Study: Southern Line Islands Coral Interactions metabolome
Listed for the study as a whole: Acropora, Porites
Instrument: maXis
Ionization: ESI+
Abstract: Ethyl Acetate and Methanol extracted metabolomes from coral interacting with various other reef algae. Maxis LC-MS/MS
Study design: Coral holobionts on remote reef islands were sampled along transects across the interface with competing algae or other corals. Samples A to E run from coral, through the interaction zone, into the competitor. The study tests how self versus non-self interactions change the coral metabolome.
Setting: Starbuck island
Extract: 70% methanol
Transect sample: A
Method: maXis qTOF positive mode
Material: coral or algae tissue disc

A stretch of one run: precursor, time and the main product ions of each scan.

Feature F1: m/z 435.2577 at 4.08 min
       mz    Height
  117.058       100
  156.137       109
  188.071       113
  194.101       109
  214.129       109
  224.113        82
  229.095       102
  233.059        89
  242.127       104
  244.116        91
  251.126       115
  252.183       117
  254.223        86
  254.261        93
  289.926        82
  296.192        89
  305.217        86
  333.208        97
  403.963        91
  433.244       171
  433.296        84
  435.255       999

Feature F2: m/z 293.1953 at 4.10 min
       mz    Height
  108.082       146
  114.092       140
  138.051       152
  160.130       224
  175.112       155
  193.932       140
  194.085       617
  198.123       152
  202.126       289
  205.133       152
  211.125       280
  212.096       737
  213.104       441
  215.944       155
  230.105       999
  231.018       176
  231.106       236
  239.108       239
  241.100       143
  257.115       435
  270.132       143
  272.976       149

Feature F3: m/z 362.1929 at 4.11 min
       mz    Height
  141.051        43
  144.033        37
  149.024        36
  151.972        40
  156.033        36
  156.139       999
  157.143        38
  172.813        39
  174.014        36
  180.103        68
  183.149       925
  205.130       130
  210.122        36
  212.933        44
  229.032        38
  262.125        39
  268.104        36
  287.144        42
  330.879        39
  342.655        44
  359.680        56
  362.192       197

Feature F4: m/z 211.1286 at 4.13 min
       mz    Height
   88.956       381
  101.952       313
  102.054       351
  117.071       359
  126.955       313
  139.046       366
  153.143       336
  156.144       366
  157.053       557
  158.053       397
  168.999       351
  171.068       511
  172.076       313
  175.000       442
  175.065       381
  175.108       336
  185.140       343
  191.080       381
  194.085       999
  196.926       374
  197.111       343
  207.088       343

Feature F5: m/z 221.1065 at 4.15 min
       mz    Height
   96.997       427
  100.957       271
  110.097       307
  110.978       343
  115.006       488
  121.099       283
  130.024       283
  139.039       301
  139.089       277
  140.035       271
  145.072       271
  145.987       295
  147.994       289
  153.061       301
  157.054       602
  167.043       277
  171.068       554
  175.061       457
  178.120       307
  189.083       572
  194.087       975
  212.098       999

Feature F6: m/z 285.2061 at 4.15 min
       mz    Height
   69.072       417
  106.982       408
  116.868       408
  138.125       999
  149.096       452
  156.136       660
  167.115       487
  182.167       452
  190.137       539
  214.047       487
  214.127       756
  215.130       452
  219.091       478
  223.133       660
  224.141       825
  228.058       487
  232.129       721
  238.065       478
  240.084       599
  241.135       869
  243.138       660
  258.100       704

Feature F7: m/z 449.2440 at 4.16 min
       mz    Height
  105.074       119
  130.069       119
  139.129       126
  164.067       124
  212.115       126
  221.110       121
  226.892       119
  230.110       119
  240.090       493
  241.098       154
  258.100       999
  259.106       161
  265.143       119
  267.103       717
  271.183       166
  276.110       342
  285.111       508
  291.946       156
  296.891       126
  310.164       119
  401.909       126
  404.147       131

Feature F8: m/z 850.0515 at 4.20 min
       mz    Height
  195.101        89
  206.134        89
  455.324       114
  489.860        99
  522.309        84
  529.159        74
  552.154        87
  588.778       121
  614.924       134
  671.296        69
  697.081        82
  714.030        87
  725.157        79
  807.996       999
  808.085        92
  808.993       428
  809.044        72
  809.971        84
  813.988        67
  848.439        74
  848.514        74
  850.054       185

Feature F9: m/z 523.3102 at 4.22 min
       mz    Height
  139.127        81
  140.138        68
  153.000        71
  159.098        84
  212.176        75
  271.990        84
  295.084        73
  296.994        84
  325.902        99
  366.884        73
  367.872        71
  369.083        99
  379.976        78
  381.191        79
  387.865        76
  394.850        73
  394.997        91
  404.478        76
  413.267        89
  442.484       128
  521.289        99
  523.307       999

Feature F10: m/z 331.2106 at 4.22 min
       mz    Height
   99.098       146
  119.002       152
  120.081       142
  129.086       163
  133.099       146
  154.998       159
  165.050       183
  170.046       180
  171.083       156
  175.079       159
  196.109       142
  197.074       163
  200.143       142
  201.130       146
  214.175       142
  225.029       152
  244.135       169
  267.092       166
  278.140       207
  289.060       146
  329.191       200
  331.209       999

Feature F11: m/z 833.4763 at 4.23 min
       mz    Height
  133.087       197
  169.089       234
  281.052       234
  338.149       223
  356.426       335
  413.257       170
  439.153       292
  543.424       144
  577.942       197
  581.085       159
  615.946       191
  619.364       128
  639.079       191
  647.733       159
  652.778       175
  659.559       133
  711.808       138
  734.259       170
  786.361       122
  830.860       181
  831.152       250
  833.474       999

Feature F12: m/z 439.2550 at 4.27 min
       mz    Height
  102.070       371
  133.087       794
  159.088       301
  166.092       999
  178.112       365
  180.078       314
  181.057       295
  188.095       391
  199.187       340
  259.159       340
  280.065       327
  329.172       314
  332.108       282
  337.179       346
  341.852       282
  347.179       288
  353.194       282
  359.865       371
  362.122       378
  367.265       423
  416.467       378
  437.195       551

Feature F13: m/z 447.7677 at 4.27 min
       mz    Height
  120.085       454
  125.090       490
  133.086       972
  144.079       999
  166.088       418
  177.111       726
  188.101       472
  231.936       472
  265.027       400
  265.140       436
  267.119       463
  269.151       427
  287.147       490
  335.124       382
  373.040       400
  395.855       391
  404.960       445
  412.234       454
  413.216       454
  414.208       454
  418.029       409
  446.213       617

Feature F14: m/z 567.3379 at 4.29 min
       mz    Height
  119.041       152
  139.002       149
  159.083       152
  184.077       162
  193.176       188
  197.038       129
  201.163       139
  328.833       126
  345.198       142
  373.166       142
  374.675       175
  409.152       136
  421.854       133
  424.790       142
  424.975       129
  443.195       126
  447.884       136
  478.251       145
  512.263       175
  530.180       129
  565.305       194
  567.332       999

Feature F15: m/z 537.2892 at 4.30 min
       mz    Height
  129.099       398
  132.104       361
  144.071       308
  157.049       315
  164.009       481
  180.057       315
  181.081       330
  315.172       300
  319.160       293
  328.101       323
  332.830       376
  332.982       315
  349.880       398
  357.911       315
  372.221       346
  386.443       323
  390.928       285
  404.495       285
  424.983       406
  425.273       323
  451.505       999
  520.332       308

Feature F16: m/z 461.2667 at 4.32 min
       mz    Height
  133.086       999
  144.075       602
  155.122       589
  189.087       615
  210.114       577
  214.006       577
  225.082       692
  247.985       602
  266.130       563
  269.112       704
  283.182       563
  313.186       602
  320.378       602
  336.971       589
  401.862       640
  404.151       577
  411.470       551
  415.680       628
  418.708       615
  430.190       628
  433.735       551
  452.267       730

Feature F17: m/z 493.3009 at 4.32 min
       mz    Height
  133.082       269
  144.074       259
  175.081       212
  186.116       223
  196.078       223
  221.143       217
  240.109       238
  244.966       212
  248.126       228
  273.186       233
  297.931       223
  305.158       207
  318.134       243
  372.855       274
  375.068       233
  441.764       280
  452.868       243
  453.190       228
  472.272       243
  491.275       487
  491.758       310
  493.298       999

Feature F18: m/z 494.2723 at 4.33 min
       mz    Height
  124.077        65
  133.087       123
  135.007        68
  144.072       131
  166.096       142
  177.110        88
  188.104        73
  210.122        64
  211.113        64
  256.905        74
  264.130        64
  363.874        70
  379.018        73
  394.368        74
  395.068        66
  430.677        68
  457.991        83
  460.170        69
  477.042        68
  478.120        72
  491.758       107
  494.271       999

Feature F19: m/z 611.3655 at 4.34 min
       mz    Height
  136.077       154
  177.094       196
  181.124       158
  217.089       177
  252.155       150
  295.908       169
  299.903       169
  320.164       154
  320.927       146
  331.024       142
  344.159       142
  350.189       138
  402.656       146
  450.470       142
  470.824       181
  512.845       158
  522.809       154
  535.551       169
  565.190       154
  566.236       135
  573.024       150
  611.358       999

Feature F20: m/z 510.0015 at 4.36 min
       mz    Height
  117.092       204
  133.084       453
  177.107       232
  197.043       184
  205.120       192
  205.135       204
  210.113       273
  219.046       192
  219.085       208
  240.118       196
  316.995       232
  322.018       188
  354.973       208
  371.043       192
  382.965       200
  388.940       179
  401.160       188
  412.282       192
  419.201       188
  496.250       196
  507.281       999
  508.277       391

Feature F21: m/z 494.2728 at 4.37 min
       mz    Height
  109.065       265
  124.077       200
  133.090       292
  177.110       302
  179.200       227
  188.101       227
  199.097       232
  229.146       232
  237.154       238
  269.060       200
  295.155       227
  309.065       238
  330.054       259
  332.322       254
  341.995       254
  368.097       275
  390.693       335
  396.893       216
  407.065       340
  464.874       378
  492.360       248
  494.278       999

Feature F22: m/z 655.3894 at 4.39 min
       mz    Height
  123.116       255
  148.115       353
  174.113       248
  216.998       222
  236.159       242
  265.160       242
  335.861       268
  340.157       255
  389.042       222
  406.796       242
  460.144       229
  492.232       287
  525.114       242
  542.751       222
  563.969       313
  564.887       333
  565.724       235
  579.340       307
  611.217       242
  653.370       516
  653.409       287
  655.397       999

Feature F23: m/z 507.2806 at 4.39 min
       mz    Height
  117.090       220
  133.087       192
  135.000       230
  170.966       206
  191.110       164
  211.049       183
  212.927       197
  275.104       188
  276.102       197
  302.944       220
  309.135       211
  322.948       169
  326.117       183
  337.063       178
  354.119       197
  359.355       169
  415.144       174
  446.831       178
  447.294       183
  504.263       389
  505.289       399
  507.282       999

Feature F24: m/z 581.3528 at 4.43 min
       mz    Height
   97.017       175
  159.101       270
  217.130       180
  249.152       180
  271.036       240
  284.852       265
  292.215       180
  324.986       235
  349.184       250
  361.169       190
  361.922       215
  380.869       235
  394.985       370
  406.038       225
  414.277       215
  429.026       180
  451.493       225
  461.460       270
  466.274       185
  480.486       190
  491.367       200
  581.350       999

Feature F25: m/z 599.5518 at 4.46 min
       mz    Height
  128.828        87
  147.102       102
  260.247        97
  265.156       114
  280.075        92
  291.076       107
  295.066        85
  329.978       104
  357.810       104
  358.944        87
  365.840       141
  381.187        87
  416.195        90
  419.132       114
  486.456       109
  504.308        92
  521.972       107
  551.237       124
  551.289        95
  558.726        99
  596.333       218
  599.549       999

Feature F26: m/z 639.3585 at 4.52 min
       mz    Height
  120.081       812
  171.064       708
  229.050       978
  252.161       874
  256.134       853
  301.138       708
  401.893       999
  413.265       853
  414.265       708
  428.033       687
  450.765       853
  460.977       853
  462.145       999
  494.823       708
  511.966       708
  541.713       874
  542.283       895
  548.857       812
  556.230       791
  599.933       645
  637.329       770
  637.368       874

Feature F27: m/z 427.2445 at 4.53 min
       mz    Height
  132.984       188
  137.073       188
  144.079       202
  161.113       210
  173.083       250
  180.105       245
  202.062       197
  244.035       193
  250.180       197
  272.144       188
  299.101       188
  319.249       210
  325.672       210
  331.216       215
  362.892       215
  365.383       193
  380.931       223
  399.209       215
  424.233       245
  424.733       193
  425.217       206
  427.243       999

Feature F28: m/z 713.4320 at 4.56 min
       mz    Height
  133.087       394
  147.078       366
  151.051       324
  240.109       281
  300.107       274
  311.115       324
  321.167       253
  324.115       225
  333.175       232
  361.153       239
  391.137       246
  445.310       267
  447.134       246
  473.180       232
  505.403       232
  514.690       274
  520.754       352
  521.222       267
  532.492       289
  604.015       246
  632.114       232
  713.432       999

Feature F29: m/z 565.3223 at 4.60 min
       mz    Height
  154.899       159
  205.124       159
  219.096       183
  292.995       178
  332.133       192
  344.141       159
  359.042       159
  370.664       264
  403.183       154
  423.082       192
  429.150       159
  433.093       197
  443.359       173
  494.190       159
  499.772       183
  504.259       168
  510.279       197
  522.190       173
  540.810       159
  563.289       207
  563.392       327
  565.315       999

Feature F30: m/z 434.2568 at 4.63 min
       mz    Height
  113.027       346
  116.097       392
  119.082       369
  129.050       399
  173.093       369
  177.111       569
  205.127       999
  217.958       346
  218.920       300
  237.071       338
  239.101       353
  254.163       315
  262.996       384
  263.128       307
  276.926       315
  289.120       384
  333.993       330
  360.870       307
  360.934       423
  366.183       330
  391.752       346
  432.145       353

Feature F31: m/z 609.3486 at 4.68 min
       mz    Height
  136.080       355
  140.143       276
  142.939       296
  206.183       460
  208.027       309
  222.159       296
  279.126       276
  312.015       263
  314.865       263
  353.160       276
  380.880       335
  404.067       329
  416.070       250
  428.841       256
  446.365       322
  446.832       414
  457.412       394
  503.263       302
  516.480       250
  552.977       302
  558.923       256
  609.342       999

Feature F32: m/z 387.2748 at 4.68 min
       mz    Height
   64.912       343
  111.123       230
  149.025       520
  156.967       349
  178.125       230
  203.073       307
  205.131       999
  206.134       502
  207.147       325
  211.015       331
  218.979       278
  235.032       284
  249.947       296
  251.113       254
  256.124       248
  277.894       248
  292.123       313
  311.365       260
  327.261       296
  353.860       272
  356.899       225
  367.261       301

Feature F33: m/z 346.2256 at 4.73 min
       mz    Height
  102.054       231
  132.989       246
  144.105       212
  147.112       246
  174.074       340
  182.993       241
  187.059       251
  217.937       221
  224.014       236
  226.066       226
  230.139       999
  239.884       226
  242.939       369
  251.912       197
  259.846       197
  265.166       266
  273.871       207
  282.224       197
  286.198       197
  288.228       217
  289.049       256
  289.913       212

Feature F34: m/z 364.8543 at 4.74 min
       mz    Height
  122.039       235
  140.144       999
  144.107       240
  156.137       240
  174.087       290
  183.157       265
  185.042       235
  205.131       413
  228.899       245
  238.004       255
  244.960       229
  253.227       265
  292.144       280
  295.918       240
  305.151       265
  308.810       250
  309.292       235
  311.122       245
  317.137       316
  333.902       260
  336.675       280
  339.182       270

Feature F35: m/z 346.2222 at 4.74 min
       mz    Height
   46.912       212
   97.996       179
  123.114       198
  132.070       227
  172.128       232
  174.074       879
  187.891       232
  188.106       212
  197.021       212
  205.106       208
  210.122       227
  222.088       188
  225.001       212
  230.139       999
  231.137       309
  232.039       193
  233.004       290
  242.927       183
  243.175       270
  254.052       188
  274.913       174
  286.204       241

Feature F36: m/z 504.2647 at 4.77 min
       mz    Height
  198.028       226
  203.068       289
  206.128       214
  207.104       226
  219.120       251
  230.927       239
  237.127       377
  238.004       245
  305.134       226
  311.084       232
  311.266       352
  337.187       320
  338.116       214
  362.873       258
  391.263       295
  404.831       333
  407.945       308
  412.072       214
  417.825       276
  426.260       251
  475.022       264
  504.262       999

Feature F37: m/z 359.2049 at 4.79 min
       mz    Height
   97.976       320
  113.057       328
  145.105       376
  165.081       312
  169.058       288
  177.084       999
  189.090       296
  194.046       376
  202.096       408
  205.126       296
  213.113       312
  221.922       288
  226.952       296
  232.084       336
  244.154       448
  259.076       288
  265.095       312
  279.213       288
  290.116       703
  297.866       384
  344.133       376
  359.204       360

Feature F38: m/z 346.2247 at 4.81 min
       mz    Height
  102.056       286
  109.103       143
  113.988       146
  114.056       184
  116.070       265
  121.091       165
  149.081       159
  157.126       171
  158.118       224
  158.978       134
  174.072       240
  176.911       134
  178.942       156
  215.123       137
  216.761       137
  219.866       134
  230.137       999
  258.942       137
  286.199       489
  286.328       149
  287.201       131
  330.213       143

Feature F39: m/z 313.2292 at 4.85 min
       mz    Height
  135.115       663
  149.059       320
  157.099       427
  159.088       427
  160.079       328
  173.943       374
  183.101       328
  185.119       320
  198.130       999
  199.135       381
  211.127       366
  212.138       526
  213.099       328
  226.116       328
  249.061       336
  250.174       389
  254.185       320
  258.922       389
  278.904       343
  286.894       328
  294.352       420
  313.228       915

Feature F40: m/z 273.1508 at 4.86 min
       mz    Height
   69.892       594
   83.103       477
  107.087       414
  111.047       459
  113.986       441
  159.086       414
  160.084       567
  169.105       423
  197.094       513
  198.987       423
  202.099       486
  207.046       423
  213.136       495
  216.119       441
  221.167       441
  225.103       450
  226.125       477
  236.055       477
  244.134       999
  244.194       495
  253.138       711
  271.180       441

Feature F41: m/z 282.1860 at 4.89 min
       mz    Height
   72.945       183
   75.030       145
   97.964       133
  105.068       127
  107.087       180
  109.063       118
  116.063       145
  134.113       118
  149.023       115
  152.142       118
  156.997       109
  159.033       133
  161.022       160
  168.079       174
  184.113       999
  185.113       210
  187.057       118
  193.071       160
  206.929       121
  212.145       393
  254.074       124
  255.917       142

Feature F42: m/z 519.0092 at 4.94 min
       mz    Height
  109.072       380
  140.141       340
  176.073       446
  209.079       273
  235.175       280
  313.194       300
  320.260       286
  323.188       306
  364.840       300
  370.944       320
  392.189       340
  393.246       306
  395.479       333
  442.488       426
  480.477       326
  489.470       400
  494.815       300
  497.981       280
  498.486       999
  500.252       293
  507.508       480
  511.287       346

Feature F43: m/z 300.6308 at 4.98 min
       mz    Height
  103.957       533
  140.143       522
  142.124       715
  145.103       522
  161.058       579
  184.020       500
  200.106       477
  203.184       590
  226.120       613
  230.229       636
  244.133       500
  252.924       533
  253.136       999
  255.179       500
  256.150       511
  256.265       533
  266.036       545
  269.001       477
  273.038       488
  284.133       579
  295.237       545
  299.115       590

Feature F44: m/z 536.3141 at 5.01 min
       mz    Height
  158.086       483
  165.086       344
  171.010       377
  184.112       385
  187.106       442
  224.131       360
  290.188       434
  295.114       385
  396.303       410
  399.018       516
  415.997       491
  424.479       418
  424.989       377
  436.991       401
  455.015       401
  456.000       385
  459.189       385
  480.509       401
  498.941       410
  500.009       475
  534.327       606
  536.322       999

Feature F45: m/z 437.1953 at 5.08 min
       mz    Height
  158.913       682
  185.048       618
  193.085       840
  236.961       635
  240.100       729
  247.124       714
  248.229       635
  255.177       603
  260.966       698
  276.876       603
  283.178       698
  301.142       603
  303.119       650
  311.895       888
  313.659       872
  327.222       618
  337.245       746
  350.189       587
  362.266       714
  366.998       999
  384.181       698
  403.283       603

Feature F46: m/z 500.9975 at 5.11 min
       mz    Height
  115.078       593
  117.090       976
  133.080       511
  144.079       674
  155.097       546
  175.127       999
  238.130       581
  299.097       546
  309.751       581
  318.205       523
  320.894       639
  324.226       569
  330.409       500
  362.187       662
  417.248       500
  425.320       511
  425.718       558
  458.042       546
  459.257       546
  476.546       779
  482.237       523
  499.379       569

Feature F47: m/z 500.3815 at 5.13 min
       mz    Height
  117.092       702
  133.096       765
  140.142       656
  149.062       749
  166.917       812
  195.129       734
  250.177       780
  253.129       749
  264.111       687
  265.105       687
  275.167       624
  275.986       718
  299.941       734
  318.016       859
  319.132       765
  337.254       702
  385.169       718
  471.260       718
  480.966       749
  486.257       718
  498.301       999
  498.361       921

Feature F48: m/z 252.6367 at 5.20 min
       mz    Height
  113.985       539
  123.115       414
  133.034       421
  133.101       390
  140.145       624
  141.023       656
  154.991       812
  162.095       492
  171.117       999
  181.108       398
  184.103       390
  187.149       640
  201.110       796
  203.139       445
  207.075       398
  211.156       445
  213.131       406
  217.109       453
  237.025       484
  239.181       414
  245.137       429
  248.122       414

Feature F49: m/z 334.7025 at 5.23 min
       mz    Height
   96.090       614
  120.090       671
  135.072       728
  136.121       599
  140.145       671
  143.003       685
  153.128       642
  161.133       714
  191.066       599
  232.099       757
  244.130       742
  245.131       642
  251.728       728
  253.132       814
  255.122       856
  262.960       785
  285.924       728
  289.174       642
  291.151       728
  291.885       642
  296.151       999
  319.226       628

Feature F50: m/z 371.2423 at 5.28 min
       mz    Height
  139.051        90
  158.061        78
  165.086       115
  178.115        66
  193.085        58
  205.135        55
  210.102        76
  211.104        67
  219.085        66
  230.060        58
  250.920        63
  255.109        64
  266.084        69
  269.115        61
  275.157        72
  284.083        63
  293.165        61
  301.066        76
  328.086        63
  329.196       105
  355.269        87
  371.240       999

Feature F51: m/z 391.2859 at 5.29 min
       mz    Height
  127.110       220
  133.101       220
  136.931       189
  144.849       207
  149.023       999
  179.134       185
  205.129       180
  206.134       185
  212.245       234
  214.032       180
  221.090       185
  231.030       220
  248.938       243
  266.221       239
  276.108       230
  279.116       216
  284.976       203
  285.171       194
  292.875       189
  338.042       189
  361.218       239
  372.233       185

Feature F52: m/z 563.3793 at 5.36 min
       mz    Height
  118.096        86
  123.079        70
  168.092        72
  173.083        73
  205.133        72
  237.145        76
  242.970        91
  250.186        78
  323.241        68
  333.262        64
  339.072        72
  342.113        70
  344.089        84
  348.251        64
  358.865        64
  373.386        73
  395.479        65
  415.205        75
  498.514        68
  508.917        67
  511.169        81
  563.377       999

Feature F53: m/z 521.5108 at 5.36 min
       mz    Height
  103.077       460
  133.085       398
  172.097       495
  186.108       460
  209.096       389
  250.172       946
  251.174       760
  254.096       451
  272.019       389
  280.995       398
  298.196       840
  328.140       460
  395.483       866
  404.488       407
  405.733       654
  457.124       424
  474.927       424
  480.473       601
  499.283       389
  507.492       999
  507.987       504
  518.309       442

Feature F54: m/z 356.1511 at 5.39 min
       mz    Height
  127.041       366
  132.099       313
  133.099       320
  147.035       379
  151.073       300
  158.995       444
  166.077       346
  180.102       313
  194.095       353
  200.041       327
  200.120       307
  211.049       359
  227.021       359
  228.054       340
  228.860       313
  247.145       438
  261.027       431
  275.126       999
  279.033       327
  309.100       392
  331.131       340
  356.156       333

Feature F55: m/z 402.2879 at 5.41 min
       mz    Height
  121.025       129
  126.033       151
  140.150       145
  158.117       293
  160.132       129
  174.076       287
  206.926       132
  219.017       151
  222.115       126
  230.136       999
  242.911       154
  246.942       129
  257.975       170
  261.095       129
  264.124       132
  286.199       476
  287.208       139
  291.973       139
  319.132       158
  342.260       214
  347.190       148
  355.217       173

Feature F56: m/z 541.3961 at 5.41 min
       mz    Height
  116.067       328
  117.092       364
  120.970       321
  150.965       478
  170.981       342
  227.018       328
  250.175       392
  286.860       328
  317.197       342
  318.709       464
  323.943       442
  325.309       342
  356.264       350
  366.064       371
  378.131       385
  379.948       350
  386.476       742
  395.485       999
  451.497       342
  462.988       350
  507.504       385
  538.309       357

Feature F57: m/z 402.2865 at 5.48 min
       mz    Height
  116.068       375
  139.049       203
  143.025       185
  146.073       235
  154.097       185
  174.077       556
  197.127       185
  207.038       294
  217.039       235
  230.137       335
  231.139       190
  233.189       194
  235.976       212
  239.157       185
  241.168       199
  280.121       194
  281.225       203
  286.201       999
  287.199       289
  297.125       194
  298.984       185
  342.258       303

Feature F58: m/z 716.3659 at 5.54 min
       mz    Height
  133.083       253
  143.106       259
  161.116       285
  177.112       253
  247.236       272
  259.244       449
  261.037       443
  276.271       974
  277.267       253
  278.047       266
  294.280       999
  305.181       360
  331.227       253
  362.926       278
  380.111       316
  394.296       297
  404.960       285
  411.288       297
  422.333       310
  438.204       253
  571.191       266
  658.235       272

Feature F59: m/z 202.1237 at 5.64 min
       mz    Height
   94.032       627
  102.038       379
  103.040       338
  104.004       434
  109.986       310
  122.058       441
  124.006       565
  129.060       365
  132.977       393
  133.014       324
  138.025       999
  138.065       344
  139.002       310
  140.045       407
  140.964       310
  147.024       868
  147.072       613
  149.033       593
  156.030       510
  158.049       344
  165.089       358
  177.083       317

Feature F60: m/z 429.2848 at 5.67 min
       mz    Height
  119.090       146
  131.001        90
  149.020       105
  182.057        92
  229.050        98
  237.114        92
  239.162        94
  252.114        86
  253.107        88
  261.137        96
  269.919       101
  277.022        88
  277.085        88
  315.169        92
  319.029       111
  353.160        92
  369.151        90
  385.137        94
  387.235       205
  387.277       105
  427.296        88
  429.281       999

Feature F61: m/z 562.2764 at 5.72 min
       mz    Height
  113.059       110
  169.050       121
  243.032       147
  263.157       115
  275.114       155
  283.018       999
  284.008       139
  287.127       110
  316.194       126
  320.242       118
  332.318       155
  337.112       163
  339.115       126
  347.182       110
  349.199       260
  356.151       136
  357.151       110
  368.051       107
  372.186       107
  402.296       121
  518.141       142
  553.375       134

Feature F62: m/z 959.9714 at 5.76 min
       mz    Height
   79.086       465
  135.004       381
  135.051       282
  235.141       336
  237.145       320
  289.211       328
  323.166       359
  349.248       290
  455.095       259
  549.542       313
  570.206       359
  637.128       305
  717.276       259
  737.070       389
  769.672       267
  775.087       282
  875.663       297
  875.751       496
  892.874       305
  922.048       343
  933.008       351
  957.983       999

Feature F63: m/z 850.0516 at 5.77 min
       mz    Height
  104.105        71
  107.969        79
  297.114        71
  299.159        82
  331.103        73
  337.230        71
  356.652        90
  431.020        79
  437.192       117
  448.246        71
  456.093        86
  463.266        71
  471.541        77
  512.160       115
  551.059        82
  610.076        91
  611.296        79
  695.352       117
  766.043        73
  807.831        73
  808.003       999
  809.003       126
